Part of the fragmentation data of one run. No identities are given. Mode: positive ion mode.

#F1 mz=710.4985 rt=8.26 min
mz,intensity
262.239,1
666.508,3
707.170,77
708.171,100

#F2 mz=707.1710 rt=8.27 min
mz,intensity
223.046,3
299.050,3
301.047,2
355.061,4
356.062,4
357.059,6
358.059,2
359.020,2
361.018,2
707.171,100

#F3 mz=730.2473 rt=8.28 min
mz,intensity
223.046,29
299.049,46
355.061,100
356.060,27
359.020,54
371.091,44
429.084,47
430.083,25
467.096,44
541.121,27

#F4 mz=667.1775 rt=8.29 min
mz,intensity
149.020,20
225.025,25
239.078,25
284.996,18
341.008,44
355.060,33
359.019,100
360.020,31
361.018,17
429.082,28

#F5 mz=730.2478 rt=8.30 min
mz,intensity
223.046,31
299.049,33
341.008,26
355.060,100
356.061,44
359.020,71
360.021,31
371.092,32
429.084,49
430.083,29

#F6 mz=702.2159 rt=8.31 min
mz,intensity
223.046,40
284.997,27
299.050,41
341.008,19
355.061,100
356.061,35
357.059,20
359.020,39
371.092,24
429.083,24

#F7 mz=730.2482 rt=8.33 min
mz,intensity
223.046,32
284.997,28
299.049,41
355.060,100
356.062,41
357.058,27
359.020,78
360.020,36
371.093,30
429.083,46

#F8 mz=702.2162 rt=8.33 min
mz,intensity
223.046,40
284.997,27
299.049,41
341.008,18
355.061,100
356.061,35
357.059,19
359.020,39
371.093,24
429.083,23

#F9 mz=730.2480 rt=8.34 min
mz,intensity
223.046,37
284.997,28
299.049,42
355.062,100
356.061,38
357.057,28
359.019,64
360.021,26
371.094,30
429.082,39

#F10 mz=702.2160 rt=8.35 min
mz,intensity
223.046,40
225.026,17
284.996,27
299.049,44
355.061,100
356.061,34
357.059,19
359.020,42
371.093,22
429.083,22

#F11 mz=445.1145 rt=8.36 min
mz,intensity
73.010,23
147.040,26
149.019,61
167.032,48
225.026,59
341.008,46
342.988,23
359.020,100
360.020,35
361.018,22

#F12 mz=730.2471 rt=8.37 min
mz,intensity
149.019,26
223.045,36
284.996,33
299.050,39
355.061,100
356.063,40
359.019,68
360.021,23
371.092,30
429.081,32

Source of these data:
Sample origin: Rivulariaceae (cyanobacteria)
Mass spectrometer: maXis
Extract: crude extract
Method: C18 reversed phase LC-MS/MS, maXis Q-TOF, ESI
Title: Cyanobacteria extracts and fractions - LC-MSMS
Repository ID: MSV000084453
